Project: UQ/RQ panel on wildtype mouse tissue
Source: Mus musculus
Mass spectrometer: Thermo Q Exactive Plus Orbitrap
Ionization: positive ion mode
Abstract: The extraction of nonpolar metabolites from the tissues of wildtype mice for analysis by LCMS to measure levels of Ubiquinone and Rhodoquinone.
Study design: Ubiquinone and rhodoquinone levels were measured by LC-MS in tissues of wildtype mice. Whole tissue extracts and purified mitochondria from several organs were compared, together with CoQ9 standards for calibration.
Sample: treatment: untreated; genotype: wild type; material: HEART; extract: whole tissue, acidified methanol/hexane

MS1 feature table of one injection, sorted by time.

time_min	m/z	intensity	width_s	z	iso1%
9.98	741.534	1.4e4	1	-	-
9.98	802.475	1.2e4	2	-	-
9.99	885.564	1.5e4	1	-	-
9.99	650.523	1.4e4	7	-	-
9.99	816.560	1.5e4	2	-	-
9.99	809.607	1.4e4	1	-	-
10.00	746.566	1.1e4	2	-	-
10.01	858.527	1.7e4	2	-	-
10.01	741.523	1.1e4	4	-	-
10.01	780.566	2.4e4	8	-	-
10.01	808.597	2.3e4	1	-	-
10.01	770.564	1.1e4	3	-	-
10.02	885.554	2.3e4	5	1	29
10.02	912.574	1.1e4	7	-	-
10.02	856.594	2.6e4	3	1	51
10.02	945.462	1.1e4	1	-	-
10.02	858.517	2.1e4	4	-	-
10.02	614.821	1.2e4	2	-	-
10.03	876.470	2.7e4	2	1	54
10.03	944.460	1.7e4	2	-	-
10.03	723.508	1.7e4	31	1	49
10.03	866.444	1.5e4	2	1	59
10.03	902.477	1.4e4	2	-	-
10.03	747.496	1.2e4	3	-	-
10.03	756.560	1.1e4	4	-	-
10.03	810.490	2.3e4	2	-	-
10.03	697.480	1.9e4	5	1	46
10.03	798.539	1.4e4	5	-	-
10.04	830.572	2.2e4	11	-	-
10.04	859.536	1.7e4	5	-	-
10.04	816.561	1.8e4	7	-	-
10.04	762.599	1.5e4	1	-	-
10.04	881.507	1.3e4	4	-	-
10.05	811.617	1.9e4	3	-	-
10.05	906.612	2.8e4	55	-	-
10.05	820.596	1.1e4	1	1	46
10.06	890.646	2.2e4	3	-	-
10.06	856.582	2.0e4	2	-	-
10.06	880.609	1.5e4	2	-	-
10.06	787.612	1.8e4	1	-	-
10.07	832.581	1.2e4	6	-	-
10.07	824.454	1.7e4	3	1	55
10.07	926.521	1.5e4	6	-	-
10.08	925.519	2.4e4	5	-	-
10.08	809.605	1.5e4	2	-	-
10.08	693.526	1.3e4	22	-	-
10.09	796.573	1.5e4	7	-	-
10.10	787.615	2.4e4	1	-	-
10.10	870.707	1.6e4	2	-	-
10.10	890.637	2.1e4	5	-	-
10.10	890.643	2.3e4	2	-	-
10.10	796.585	1.6e4	1	-	-
10.11	746.573	1.8e4	5	-	-
10.11	722.508	2.5e4	51	-	-
10.12	732.563	1.1e4	1	-	-
10.12	854.422	1.4e4	7	-	-
10.12	774.546	1.2e4	12	-	-
10.13	752.557	2.0e4	11	-	-
10.14	832.588	1.7e4	6	-	-
10.14	780.572	2.0e4	6	-	-
10.14	830.574	1.7e4	3	-	-
10.15	848.470	1.5e4	36	-	-
10.16	846.628	1.2e4	8	-	-
10.16	828.507	1.6e4	1	-	-
10.16	745.560	1.5e4	24	-	-
10.18	839.561	1.4e4	9	-	-
10.18	828.511	1.6e4	3	-	-
10.18	845.679	1.4e4	9	-	-
10.19	795.572	2.1e4	36	-	-
10.19	844.694	2.9e4	24	-	-
10.19	819.585	1.7e4	1	-	-
10.19	708.501	1.5e4	7	-	-
10.19	804.580	1.1e4	16	1	67
10.19	890.645	1.7e4	4	-	-
10.20	770.576	2.1e4	13	-	-
10.21	832.585	1.4e4	3	1	43
10.21	764.812	1.1e4	1	-	-
10.21	870.703	1.9e4	17	-	-
10.22	802.464	1.5e4	1	-	-
10.23	796.580	2.1e4	24	1	42
10.23	746.574	2.2e4	18	-	-
10.24	816.562	1.9e4	5	-	-
10.24	732.558	1.2e4	6	-	-
10.25	802.476	1.2e4	7	-	-
10.25	813.682	1.9e4	70	-	-
10.25	871.699	1.2e4	11	-	-
10.26	774.550	1.4e4	5	-	-
10.26	819.592	1.8e4	14	-	-
10.26	816.551	1.5e4	2	-	-
10.27	764.237	1.2e4	8	-	-
10.27	828.532	1.3e4	1	-	-
10.28	770.567	1.5e4	1	-	-
10.30	789.543	2.8e4	2	-	-
10.30	790.419	1.7e4	2	-	-
10.30	816.707	2.7e4	74	-	-
10.31	892.660	1.2e4	13	-	-
10.31	703.542	1.2e4	5	-	-
10.32	880.597	1.5e4	24	1	43
10.32	770.577	1.5e4	3	-	-
10.33	650.522	2.9e4	34	-	-
10.33	796.572	1.5e4	2	1	59
10.34	789.636	1.4e4	2	-	-
10.35	830.571	1.8e4	26	-	-
10.36	890.625	1.2e4	10	-	-
10.37	789.517	2.8e4	3	-	-
10.37	770.517	1.8e4	3	1	53
10.37	752.554	1.7e4	2	1	58
10.40	828.516	1.4e4	2	-	-
10.40	870.700	1.8e4	24	-	-
10.41	845.695	1.4e4	1	-	-
10.41	846.629	1.4e4	20	1	42
10.42	832.588	1.7e4	10	-	-
10.42	863.569	1.3e4	17	-	-
10.42	902.580	1.1e4	13	-	-
10.43	771.519	1.3e4	3	-	-
10.43	721.560	1.2e4	28	-	-
10.43	832.600	1.7e4	5	-	-
10.43	828.513	1.4e4	4	-	-
10.44	708.503	2.1e4	19	-	-
10.44	819.597	1.6e4	2	-	-
10.44	864.446	1.2e4	13	-	-
10.45	828.532	1.3e4	1	-	-
10.45	789.639	1.1e4	4	-	-
10.45	845.691	1.5e4	2	-	-
10.46	844.462	1.2e4	17	-	-
10.46	859.532	1.2e4	17	-	-
10.47	771.514	1.9e4	1	-	-
10.48	787.499	2.1e4	12	-	-
10.48	789.539	2.8e4	3	-	-
10.48	885.549	1.5e4	40	-	-
10.49	788.633	2.9e4	53	-	-
10.51	789.540	2.5e4	2	-	-
10.51	828.533	1.4e4	3	-	-
10.52	708.498	1.6e4	1	-	-
10.52	845.683	1.4e4	10	-	-
10.53	804.583	1.2e4	10	-	-
10.54	802.467	1.1e4	2	-	-
10.55	858.522	1.2e4	5	-	-
10.56	819.591	1.9e4	10	-	-
10.56	802.455	1.2e4	1	1	50
10.57	832.607	1.6e4	4	-	-
10.57	817.565	1.1e4	16	-	-
10.59	752.550	2.2e4	20	-	-
10.59	781.567	1.8e4	36	-	-
10.59	828.551	1.5e4	1	-	-
10.59	703.555	1.2e4	3	-	-
10.59	789.637	1.2e4	2	-	-
10.59	607.509	1.6e4	8	-	-
10.59	871.701	1.2e4	21	-	-
10.59	816.559	2.3e4	18	-	-
10.61	828.538	1.3e4	3	-	-
10.63	832.604	1.7e4	1	-	-
10.63	703.557	1.3e4	8	-	-
10.63	832.590	1.5e4	4	-	-
10.64	796.576	1.9e4	5	-	-
10.64	789.514	2.6e4	1	-	-
10.65	607.508	1.7e4	2	-	-
10.65	789.642	1.1e4	1	-	-
10.66	845.695	1.6e4	2	-	-
10.67	607.499	1.6e4	5	-	-
10.67	816.560	2.7e4	15	-	-
10.67	785.588	1.7e4	59	-	-
10.67	819.595	1.6e4	14	-	-
10.67	880.614	1.3e4	1	-	-
10.67	789.540	2.7e4	1	-	-
10.68	828.538	1.5e4	3	-	-
10.68	830.565	1.5e4	3	-	-
10.68	846.614	1.3e4	2	-	-
10.69	863.567	1.3e4	21	-	-
10.70	607.511	1.6e4	2	-	-
10.70	796.567	1.6e4	2	-	-
10.71	789.516	2.9e4	4	-	-
10.73	708.503	2.1e4	45	-	-
10.74	796.538	1.7e4	2	1	64
10.74	779.560	1.7e4	3	-	-
10.75	722.501	1.4e4	1	-	-
10.76	703.552	1.2e4	2	-	-
10.77	832.605	1.6e4	6	-	-
10.78	845.680	1.3e4	12	-	-
10.78	802.458	1.3e4	14	-	-
10.79	832.587	1.1e4	2	-	-
10.80	752.547	2.0e4	13	-	-
10.80	802.440	1.3e4	1	-	-
10.80	870.700	1.6e4	2	-	-
10.81	789.516	2.7e4	4	-	-
10.84	889.578	1.8e4	30	-	-
10.84	830.569	1.5e4	13	-	-
10.84	820.591	1.9e4	31	-	-
10.85	828.541	1.4e4	10	-	-
10.86	817.563	1.5e4	21	-	-
10.86	846.627	1.2e4	33	1	58
10.87	789.538	2.5e4	3	-	-
10.87	832.607	1.7e4	9	-	-
10.87	703.561	1.3e4	8	1	57
10.88	796.532	2.1e4	6	-	-
10.88	789.634	1.5e4	3	-	-
10.89	789.515	2.5e4	8	-	-
10.90	607.500	2.0e4	24	-	-
10.90	781.568	1.3e4	4	-	-
10.90	802.453	1.4e4	14	-	-
10.91	796.524	2.2e4	4	-	-
10.91	789.635	1.1e4	2	-	-
10.91	816.566	2.2e4	5	-	-
10.91	840.560	1.4e4	1	-	-
10.92	772.525	1.3e4	8	-	-
10.92	813.533	2.7e4	14	-	-
10.93	802.441	1.3e4	1	-	-
10.93	805.452	1.4e4	4	-	-
10.94	816.561	2.2e4	8	-	-
10.94	703.568	1.2e4	2	-	-
10.94	789.638	1.1e4	1	-	-
10.94	906.613	1.8e4	4	-	-
10.95	813.525	2.3e4	1	-	-
10.95	623.502	2.1e4	14	-	-
10.96	796.537	1.9e4	3	-	-
10.97	822.448	1.4e4	7	-	-
10.97	789.631	1.4e4	2	-	-
10.98	848.462	1.9e4	14	-	-
10.98	832.588	1.4e4	4	-	-
10.98	820.444	1.3e4	7	-	-
10.98	847.463	1.6e4	7	-	-
10.98	832.608	1.5e4	1	-	-
10.99	789.534	1.8e4	2	-	-
11.00	945.484	1.6e4	7	1	50
11.00	870.689	1.1e4	1	-	-
11.00	943.486	2.2e4	8	-	-
11.00	806.449	1.5e4	9	-	-
11.01	846.462	1.7e4	8	-	-
11.01	944.486	1.8e4	8	-	-
11.01	797.533	1.2e4	2	-	-
11.02	805.447	2.6e4	7	-	-
11.02	789.634	1.2e4	3	-	-
11.03	789.536	2.0e4	2	-	-
11.03	832.473	1.4e4	12	-	-
11.04	910.551	1.4e4	3	-	-
11.05	789.513	1.9e4	2	-	-
11.07	910.541	1.3e4	2	-	-
11.07	797.533	1.2e4	2	-	-
11.08	832.607	1.3e4	2	-	-
11.08	944.477	1.1e4	1	-	-
11.09	814.535	1.9e4	2	-	-
11.09	816.557	1.7e4	5	-	-
11.10	910.552	1.3e4	1	-	-
11.10	789.537	2.2e4	3	-	-
11.11	832.592	1.3e4	5	1	63
11.12	814.539	2.1e4	16	-	-
11.13	601.523	1.6e4	2	-	-
11.13	832.615	1.4e4	2	-	-
11.14	607.501	1.5e4	3	-	-
11.14	797.524	1.4e4	2	-	-
11.17	906.613	1.9e4	16	-	-
11.18	816.568	1.7e4	3	-	-
11.18	832.590	1.2e4	2	-	-
11.21	813.533	2.3e4	6	-	-
11.21	870.702	1.4e4	1	-	-
11.22	797.526	1.4e4	1	-	-
11.22	846.615	1.1e4	1	-	-
11.25	820.598	1.5e4	4	-	-
11.25	601.521	1.9e4	8	-	-
11.26	832.609	1.8e4	5	-	-
11.26	649.525	1.1e4	2	-	-
11.27	797.524	1.5e4	4	-	-
11.27	601.524	1.5e4	2	-	-
11.30	601.526	1.5e4	1	-	-
11.30	833.600	1.1e4	2	-	-
11.30	828.543	1.4e4	12	-	-
11.30	772.526	1.3e4	5	-	-
11.31	844.692	2.3e4	17	-	-
11.33	813.682	1.7e4	7	-	-
11.34	789.537	2.1e4	3	-	-
11.34	804.577	1.4e4	14	-	-
11.34	747.573	1.4e4	19	-	-
11.34	845.693	1.3e4	2	-	-
11.36	747.587	1.2e4	1	-	-
11.37	703.560	1.3e4	12	-	-
11.37	816.577	1.5e4	2	-	-
11.38	607.503	1.2e4	1	-	-
11.39	814.539	2.3e4	5	-	-
11.40	832.607	1.9e4	9	-	-
11.40	828.544	1.2e4	2	-	-
11.40	601.522	1.5e4	7	-	-
11.40	830.566	1.2e4	22	-	-
11.41	820.592	1.5e4	14	-	-
11.41	747.572	1.3e4	6	-	-
11.41	797.543	1.1e4	2	-	-
11.42	772.511	1.2e4	2	-	-
11.42	813.536	2.3e4	7	-	-
11.43	804.585	1.4e4	3	-	-
11.44	789.538	2.3e4	5	-	-
11.44	747.586	1.3e4	1	-	-
11.47	601.523	1.6e4	5	-	-
